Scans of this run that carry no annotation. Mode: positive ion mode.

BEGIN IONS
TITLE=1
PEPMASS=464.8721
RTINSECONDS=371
89.0593 11
197.1118 13
219.7971 22
233.0722 17
251.0757 11
255.2233 12
277.0961 13
303.8587 20
329.8878 13
364.9767 14
367.8578 11
369.1542 12
378.8936 14
385.2898 100
386.1123 13
386.2998 45
389.8443 16
392.8326 18
398.8572 14
403.2556 14
419.1732 12
428.8413 16
441.0363 12
446.8543 39
447.8389 14
453.2520 15
454.4971 12
454.7099 16
END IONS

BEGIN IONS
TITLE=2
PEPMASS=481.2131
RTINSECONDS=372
131.0642 3
151.1166 2
209.0544 3
223.1211 2
225.1527 6
233.0732 6
243.1605 10
261.1712 7
269.1798 4
280.1900 2
280.8693 2
285.1753 3
287.1886 9
331.2144 12
340.1826 2
342.8817 3
349.2305 3
357.2292 4
375.2404 15
376.2494 5
399.2124 2
401.2578 14
402.2603 2
419.2698 21
420.2662 3
439.2636 3
446.8622 4
481.2128 100
END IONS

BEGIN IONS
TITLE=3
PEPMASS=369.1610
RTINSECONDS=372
90.0894 12
95.0800 7
97.0997 8
136.9174 27
154.9334 13
156.9451 9
167.0351 11
172.9390 14
190.9536 49
204.0597 10
208.9631 7
213.9615 7
221.9268 12
232.8561 10
271.9035 9
272.2006 7
277.0992 8
282.2784 11
283.2614 100
286.3120 10
305.1994 6
313.8481 7
350.8650 17
351.1826 7
353.1580 6
360.8716 6
362.3758 9
369.1624 81
END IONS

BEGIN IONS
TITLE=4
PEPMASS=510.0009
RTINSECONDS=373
91.0786 15
102.0669 18
129.0947 13
179.1414 15
184.0761 19
187.9463 13
195.1217 16
202.0778 13
203.0928 14
233.0839 13
239.1469 14
261.8772 16
266.9514 14
320.9270 20
332.8992 13
341.8661 14
429.3242 32
435.7574 13
451.4840 14
454.9586 14
470.2375 13
488.8753 13
492.4929 13
498.4935 24
499.4875 14
503.4163 15
507.5038 100
507.9958 28
END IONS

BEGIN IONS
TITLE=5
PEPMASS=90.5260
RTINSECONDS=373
79.0151 37
88.0232 100
END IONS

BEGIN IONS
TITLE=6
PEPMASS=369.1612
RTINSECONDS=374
154.9307 16
175.9383 17
176.9292 11
185.9034 11
190.9505 45
203.9475 9
208.9644 28
212.9193 8
229.1912 11
230.9260 11
232.8467 8
271.1896 11
272.2019 8
282.2818 12
283.2624 91
287.1895 12
303.8430 12
306.9790 10
331.2202 9
333.1281 8
338.3850 12
348.1349 8
349.1866 12
351.1801 8
351.2880 7
357.8681 8
367.2533 9
369.1607 100
END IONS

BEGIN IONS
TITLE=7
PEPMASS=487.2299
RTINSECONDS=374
85.1014 10
89.0601 9
115.0764 7
207.0531 7
220.9176 6
232.9361 9
239.1482 10
248.1578 9
263.1857 7
293.9070 7
301.8857 8
302.9093 9
309.1870 6
309.2796 7
321.1208 8
375.2423 8
377.0341 7
390.8696 11
397.8972 9
407.3345 20
408.3391 11
420.8309 10
463.8335 11
467.3316 12
484.2093 9
484.2461 10
485.2820 13
487.2300 100
END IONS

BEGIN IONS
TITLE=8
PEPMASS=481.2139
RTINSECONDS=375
193.1946 4
203.0557 5
225.1553 5
243.1617 4
261.1642 8
269.1730 5
270.9124 7
287.1838 9
293.1616 6
309.2783 8
321.1435 5
327.2870 5
331.2317 4
349.2166 5
353.3566 4
357.2318 9
376.2637 5
378.3651 5
397.3441 5
401.2556 13
402.2613 7
419.2708 5
420.2678 5
424.8616 4
446.8468 8
456.3320 5
464.8857 4
481.2127 100
END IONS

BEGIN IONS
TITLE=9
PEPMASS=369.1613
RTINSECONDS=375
99.9852 20
136.9272 10
136.9379 12
172.9433 28
190.9526 24
193.9475 23
197.2232 15
208.9623 35
251.0805 21
271.1931 19
271.2179 17
273.2026 14
282.2780 24
283.2632 49
295.3257 19
296.8271 26
298.1988 12
308.2586 19
309.2713 11
316.1721 12
317.2347 14
320.0365 14
321.1385 14
324.3230 13
332.8893 11
349.8482 17
354.6812 19
369.1600 100
END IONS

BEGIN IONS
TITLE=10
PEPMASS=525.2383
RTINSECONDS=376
87.0653 4
127.0742 3
177.1117 5
225.1515 7
243.1603 3
251.0789 10
275.8940 3
279.1846 7
313.2070 3
331.2190 5
349.2247 3
375.2392 12
392.3403 4
401.2563 6
408.9710 3
419.2594 7
434.8301 4
443.1540 3
445.2845 24
446.2829 6
448.3978 3
463.2864 3
480.2327 3
507.8128 4
508.5049 3
511.5108 3
515.4489 4
525.2388 100
END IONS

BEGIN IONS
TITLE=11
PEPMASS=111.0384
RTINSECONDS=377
88.0235 100
92.9879 35
97.0268 37
99.0126 90
99.9499 36
END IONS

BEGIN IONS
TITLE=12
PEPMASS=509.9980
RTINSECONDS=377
189.1602 9
213.0103 6
246.9370 8
251.0714 6
253.9182 6
284.1409 6
316.9605 6
317.9422 7
343.0278 8
352.8002 8
387.8273 7
425.0068 7
429.3185 100
430.3274 22
453.7833 8
456.1001 10
469.1376 10
492.8000 10
494.2978 7
494.8376 8
498.4828 21
499.4778 7
500.5552 9
505.4903 7
507.3701 9
507.5000 39
507.5811 6
508.0208 9
END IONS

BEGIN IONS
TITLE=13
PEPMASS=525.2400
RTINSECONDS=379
133.0882 12
177.1209 16
243.1227 8
244.9038 10
247.8796 11
247.9341 18
304.8534 8
310.2713 8
311.9168 10
313.2016 8
349.2305 8
350.9023 8
361.9903 9
385.2077 8
401.2558 10
419.2573 9
423.3177 10
445.2736 13
446.2870 12
457.7796 12
471.3393 8
486.8174 10
494.7657 11
500.5066 8
506.9973 8
515.3120 8
522.4773 9
525.2368 100
END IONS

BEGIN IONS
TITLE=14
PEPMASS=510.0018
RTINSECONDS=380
89.0609 13
117.9933 15
177.9856 13
189.0432 19
216.9556 20
268.8473 22
277.9312 19
339.9407 13
342.9167 20
373.8935 19
388.1966 15
404.4870 14
429.3191 100
449.9916 14
451.2471 16
454.7627 17
467.1949 13
470.7964 13
480.6873 15
491.3010 20
498.4911 62
498.9972 14
499.5011 18
504.8256 15
507.5093 61
507.8170 17
508.0011 30
508.3231 21
END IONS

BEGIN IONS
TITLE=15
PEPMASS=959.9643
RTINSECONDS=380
154.0153 3
191.1246 5
366.2044 4
459.0319 3
462.7315 4
500.5179 6
562.4632 3
584.0504 3
650.2633 6
692.1489 3
693.9675 3
723.3497 5
750.1463 5
755.0541 6
766.5914 7
787.3134 4
792.4423 4
833.1032 4
854.5953 4
881.5913 4
888.7784 3
905.6093 5
912.6510 4
933.1535 3
937.0270 4
957.2130 4
957.5836 7
959.9655 100
END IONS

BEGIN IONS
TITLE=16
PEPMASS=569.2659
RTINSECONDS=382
104.0793 12
163.0261 12
175.1153 18
177.1101 11
179.1425 9
189.0513 10
225.1989 9
233.0685 24
281.2499 15
292.8712 12
293.2020 11
313.0149 9
349.1868 12
352.9894 15
357.8602 11
360.8317 11
362.7790 10
363.0460 11
377.8218 11
413.8378 27
419.8316 14
467.8293 13
486.2814 11
489.3199 15
490.3098 10
494.2811 13
508.9330 18
569.2629 100
END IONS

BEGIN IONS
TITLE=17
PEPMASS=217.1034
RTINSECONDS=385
173.9943 6
183.0159 11
186.1121 2
217.1036 100
END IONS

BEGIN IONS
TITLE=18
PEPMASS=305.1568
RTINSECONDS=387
81.0677 6
97.1006 6
233.0684 7
257.2186 2
259.0660 3
261.2672 3
285.2328 6
288.0580 2
303.1379 4
305.1559 100
END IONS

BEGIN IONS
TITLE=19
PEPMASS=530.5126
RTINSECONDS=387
109.0992 17
133.0881 22
163.0251 17
177.1171 26
178.1116 25
219.0895 27
284.2702 24
313.9599 20
343.8263 20
350.8580 18
358.8962 20
359.3561 20
382.8344 17
395.4795 21
407.0092 21
435.8211 23
450.8485 29
452.4789 22
454.5057 17
454.8030 21
498.4999 19
501.3073 17
506.3021 23
507.4921 100
507.9980 21
512.9861 31
522.6921 19
528.4160 25
END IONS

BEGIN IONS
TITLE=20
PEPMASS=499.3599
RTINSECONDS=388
144.0764 4
175.9876 2
189.1143 4
232.9204 4
246.9209 2
250.1884 2
282.1270 2
294.1050 3
305.1196 2
305.1600 2
318.1963 2
376.1235 4
393.3539 2
428.8548 2
429.2862 3
443.2205 3
454.2415 2
464.8192 2
472.8355 2
479.8012 3
484.2026 3
488.8699 3
497.3404 25
497.3871 3
497.8111 4
499.3584 100
END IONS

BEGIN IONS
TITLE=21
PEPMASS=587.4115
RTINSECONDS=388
136.9220 7
175.0823 7
207.0601 14
233.0491 7
233.0681 8
233.1308 6
277.1005 9
283.2612 17
308.9102 6
345.7162 7
383.3499 7
416.2653 6
419.1660 6
434.2260 7
438.2451 6
484.2682 6
488.2430 6
515.1543 6
548.7582 9
563.2794 6
566.7778 6
566.8269 7
573.3287 8
584.8011 6
585.3053 7
585.3561 19
585.8688 6
587.4095 100
END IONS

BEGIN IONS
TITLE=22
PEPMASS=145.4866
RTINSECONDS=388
84.9607 55
85.9649 70
97.9560 100
106.9569 65
118.0663 42
126.9959 66
133.9795 52
142.9820 69
END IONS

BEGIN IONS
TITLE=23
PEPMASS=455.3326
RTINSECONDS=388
193.9441 9
195.1206 6
199.1057 12
207.0650 7
245.1354 8
246.8707 10
265.1437 7
282.9060 9
283.2635 6
283.9484 10
287.1931 6
314.8433 7
319.0545 6
329.2430 6
341.8581 10
352.8297 7
359.8709 9
363.6950 7
368.8710 11
368.9355 13
376.8737 7
382.8362 6
392.8539 7
422.2699 6
431.8529 11
433.1975 6
453.3020 12
455.3326 100
END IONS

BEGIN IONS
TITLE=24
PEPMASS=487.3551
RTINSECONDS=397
235.1559 16
240.8896 13
247.8704 25
266.9959 23
271.1726 20
302.0570 25
317.1562 22
355.6982 22
369.9305 16
407.3341 14
408.9927 15
412.8341 23
429.3171 100
430.3269 21
431.3156 23
442.8487 17
443.2585 16
446.0463 16
460.8444 24
473.7474 21
479.1960 14
479.4876 21
484.2889 30
484.4044 23
485.2915 18
485.3408 17
END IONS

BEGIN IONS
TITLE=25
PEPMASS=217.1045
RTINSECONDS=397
137.1372 7
176.9659 6
195.1262 7
197.9546 1
197.9894 5
217.1047 100
END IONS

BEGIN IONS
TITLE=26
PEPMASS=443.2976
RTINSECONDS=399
136.0436 1
218.1042 4
262.9182 3
267.0068 2
298.2485 2
312.1852 3
313.2064 5
314.8414 2
321.8414 4
336.8158 2
343.8008 4
356.2476 3
377.2106 3
379.8372 3
385.2930 4
385.3228 2
386.2961 2
387.8487 1
395.9662 2
396.8514 3
403.0828 3
413.8417 3
415.8312 2
424.8244 3
427.3282 3
432.7475 3
439.0570 1
443.3011 100
END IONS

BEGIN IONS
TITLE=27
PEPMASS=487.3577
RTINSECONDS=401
113.1371 6
163.0122 4
177.1106 9
196.0841 6
199.0900 7
207.0513 7
242.1151 5
244.9054 6
251.0723 5
262.9166 5
271.1461 9
277.0920 5
283.8849 7
289.1692 5
318.1920 5
372.8612 7
379.3454 7
410.8573 5
420.2632 8
443.8079 5
444.8489 6
463.2747 4
466.2831 5
470.2841 5
470.3453 5
481.2829 6
485.2982 5
487.3577 100
END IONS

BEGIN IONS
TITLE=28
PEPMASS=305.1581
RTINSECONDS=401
149.0114 5
232.8896 6
245.2378 4
253.2056 3
272.0681 8
290.9091 4
303.1125 6
303.1360 7
303.1762 3
303.2794 2
305.1562 100
END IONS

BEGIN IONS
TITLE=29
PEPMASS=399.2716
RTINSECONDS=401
158.9620 28
174.0860 26
239.1229 15
274.8904 23
301.1055 21
302.9033 21
303.9041 31
310.3420 8
311.2025 15
311.3103 13
311.9016 6
317.2616 23
323.1826 13
324.3270 16
332.0208 29
333.2216 13
335.3218 17
339.2615 23
340.2517 27
358.8518 34
360.8357 21
367.3635 17
373.1845 13
382.1960 23
383.1724 13
397.2267 22
399.2692 100
END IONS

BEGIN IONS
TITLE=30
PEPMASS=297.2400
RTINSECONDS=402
210.0834 6
215.0212 6
220.9058 6
245.1477 6
270.9116 5
295.2291 7
297.2385 100
END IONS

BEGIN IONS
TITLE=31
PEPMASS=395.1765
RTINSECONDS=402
184.0576 16
215.1911 20
237.1677 24
251.1686 13
253.1839 19
255.1628 29
262.9102 18
277.0889 23
287.1151 31
289.2017 48
290.9073 25
305.1969 19
310.0851 20
312.8748 14
315.2287 70
316.2160 31
331.2148 16
333.2404 32
351.2321 21
353.9784 32
354.1964 32
355.2352 35
373.2282 22
377.2169 16
377.3290 4
379.2036 26
384.8652 26
395.1765 100
END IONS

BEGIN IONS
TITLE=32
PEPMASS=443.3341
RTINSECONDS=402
89.0545 7
133.0873 6
189.2431 3
233.0679 5
237.1511 9
244.9109 7
249.1192 10
257.2480 10
261.0960 5
265.1605 4
294.8244 9
298.3395 9
311.9309 6
326.9214 7
379.2623 3
393.2275 7
399.1697 6
403.8496 4
415.8582 6
417.2876 7
429.0891 9
438.2415 5
443.3347 100
END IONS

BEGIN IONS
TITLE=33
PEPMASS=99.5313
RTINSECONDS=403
79.0170 12
88.0128 17
88.0249 44
88.1174 13
90.1249 4
97.0279 100
END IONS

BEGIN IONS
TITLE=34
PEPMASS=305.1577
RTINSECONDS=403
303.2266 4
305.1553 100
END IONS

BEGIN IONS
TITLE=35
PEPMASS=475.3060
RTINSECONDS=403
85.1004 11
149.1297 10
233.0717 19
242.9332 17
256.8789 18
257.2477 18
277.1196 10
296.3631 11
302.9774 15
338.3643 12
358.8413 12
372.8817 15
379.8764 10
389.3067 13
398.0432 14
398.1606 11
426.2141 11
428.8498 11
433.2004 10
435.2581 10
443.5367 20
446.8548 13
449.8148 17
454.8439 10
472.7993 17
473.3188 16
473.3438 21
475.3126 100
END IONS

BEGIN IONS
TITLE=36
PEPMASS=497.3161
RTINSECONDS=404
201.1244 27
210.0547 32
223.9276 22
229.0538 27
233.0637 26
251.0810 18
271.1500 29
277.0925 29
284.1346 18
306.3464 35
309.2709 24
324.3419 33
340.1698 25
369.8367 28
381.3816 28
386.7892 44
404.3581 26
404.8504 20
415.9927 31
431.2764 42
439.7553 22
461.8070 39
468.5407 31
468.8330 25
481.2611 39
494.8213 29
495.3138 33
497.3208 100
END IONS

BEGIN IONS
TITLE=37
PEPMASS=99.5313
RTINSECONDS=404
79.0163 24
88.0251 100
88.0632 23
91.0265 24
97.0277 28
END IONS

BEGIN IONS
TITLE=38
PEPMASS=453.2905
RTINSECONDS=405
131.0606 10
213.1066 7
233.0663 10
258.2526 6
259.0901 8
294.1871 11
296.9928 6
303.1160 6
304.8298 9
310.2780 6
316.2075 8
325.6831 7
332.8204 11
333.1869 7
345.1802 8
354.9076 6
359.8645 6
373.3117 9
379.1485 9
396.0265 7
397.1656 6
409.2105 7
428.7830 6
432.8843 9
433.1941 6
450.7774 15
451.2949 15
453.2921 100
END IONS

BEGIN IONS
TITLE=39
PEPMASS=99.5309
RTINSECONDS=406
79.0181 54
81.5186 18
88.0232 100
90.5033 19
90.5259 54
96.3017 17
97.0287 44
99.5291 31
END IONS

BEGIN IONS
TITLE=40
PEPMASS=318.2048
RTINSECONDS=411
184.1694 3
205.0883 13
225.0644 3
225.2215 17
226.2418 5
227.1024 85
229.7810 6
230.9257 8
232.9368 18
234.0707 5
241.9378 3
251.0802 4
259.0840 8
263.1120 3
265.8872 4
270.9156 7
272.9312 4
276.9152 9
277.0971 6
279.1548 4
298.1797 5
299.2631 7
299.9066 4
318.2039 100
END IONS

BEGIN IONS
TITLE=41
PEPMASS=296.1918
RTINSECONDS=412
137.1354 6
161.0629 8
183.0755 23
189.0476 4
205.0911 69
206.0923 5
207.0564 7
208.0540 5
225.0616 5
226.9490 3
233.0749 4
251.0810 13
252.0856 7
261.0909 5
277.0870 4
278.0903 3
288.9341 6
296.1919 100
END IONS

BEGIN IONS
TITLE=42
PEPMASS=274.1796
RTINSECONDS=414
110.1037 18
137.1301 16
161.0639 43
163.1093 15
181.0056 19
183.0777 93
196.9287 18
207.0534 11
211.9486 9
225.0621 29
226.9000 7
231.9310 13
233.0692 12
257.2416 17
272.2941 4
274.1775 100
END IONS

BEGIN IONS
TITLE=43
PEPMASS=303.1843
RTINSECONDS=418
156.0049 1
209.1200 1
215.1093 3
241.2732 4
267.1601 10
269.1693 2
271.9232 4
285.1758 22
286.9109 4
287.8980 2
290.1934 1
301.1635 2
303.1836 100
END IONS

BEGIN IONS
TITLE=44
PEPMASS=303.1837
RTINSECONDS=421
251.8748 40
255.1571 74
255.8966 76
284.2631 49
297.1972 38
303.1820 100
END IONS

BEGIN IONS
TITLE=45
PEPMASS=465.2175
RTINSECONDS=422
161.0670 15
198.0822 9
207.0606 9
223.0620 9
233.0654 9
243.1113 8
249.0626 9
262.1899 9
268.9945 8
269.1772 14
271.1908 33
289.2019 12
307.2149 13
315.2222 11
320.8822 8
329.8877 9
330.3909 9
333.2428 8
334.2304 11
359.2443 28
369.2914 9
391.8406 9
401.2695 10
403.2334 8
403.2687 36
411.2449 9
448.8898 10
465.2181 100
END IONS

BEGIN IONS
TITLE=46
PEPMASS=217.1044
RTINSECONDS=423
131.0010 16
149.0763 12
162.1084 15
217.1028 100
END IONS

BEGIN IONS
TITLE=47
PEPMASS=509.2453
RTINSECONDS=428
133.0833 9
177.1133 4
189.0475 4
233.0661 15
238.1460 4
249.1194 4
251.1656 5
253.1839 6
269.1736 6
272.1074 5
279.1603 5
322.3904 4
325.2252 5
360.2563 6
375.2001 4
403.2651 6
404.2732 4
429.2961 7
447.3068 11
448.3023 6
462.8444 7
476.9039 6
490.7451 5
498.4969 4
501.7000 4
506.2840 7
506.8155 5
509.2420 100
END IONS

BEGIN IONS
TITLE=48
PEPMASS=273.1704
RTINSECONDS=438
112.9909 22
124.9873 22
125.0766 22
154.0589 83
155.0620 21
156.8863 24
163.0280 23
219.0525 20
231.0529 17
231.0930 26
237.1036 16
249.0320 31
251.1550 41
263.0771 23
271.3082 6
273.1689 100
END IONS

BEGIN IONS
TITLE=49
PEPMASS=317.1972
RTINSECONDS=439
75.0429 16
176.0698 27
231.0466 17
263.0525 15
263.0783 22
264.1412 16
277.0865 16
277.2110 4
282.0914 6
283.2609 13
284.2837 49
300.1644 17
300.1917 13
301.8797 35
306.1939 29
308.1163 6
315.1815 17
317.2003 100
END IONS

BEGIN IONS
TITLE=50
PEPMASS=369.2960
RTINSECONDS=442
145.1003 3
151.0778 3
163.1433 3
177.1683 2
208.0508 3
235.0989 4
260.2385 3
294.8314 2
320.8792 4
321.1329 4
354.7484 1
367.2150 2
367.2514 4
367.2844 3
367.3275 3
369.2937 100
END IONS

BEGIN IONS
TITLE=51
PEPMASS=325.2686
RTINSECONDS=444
115.0748 54
236.1934 100
236.8608 57
259.1652 74
END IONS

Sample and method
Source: Homo sapiens
Mass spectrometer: maXis
Clinical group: healthy
Material: facial skin swab
Extract: ethanol-water 1:1
Method: C18 reverse phase, ESI positive, maXis
Project: Shiseido skin samples
Tags: skin, beauty products
Accession: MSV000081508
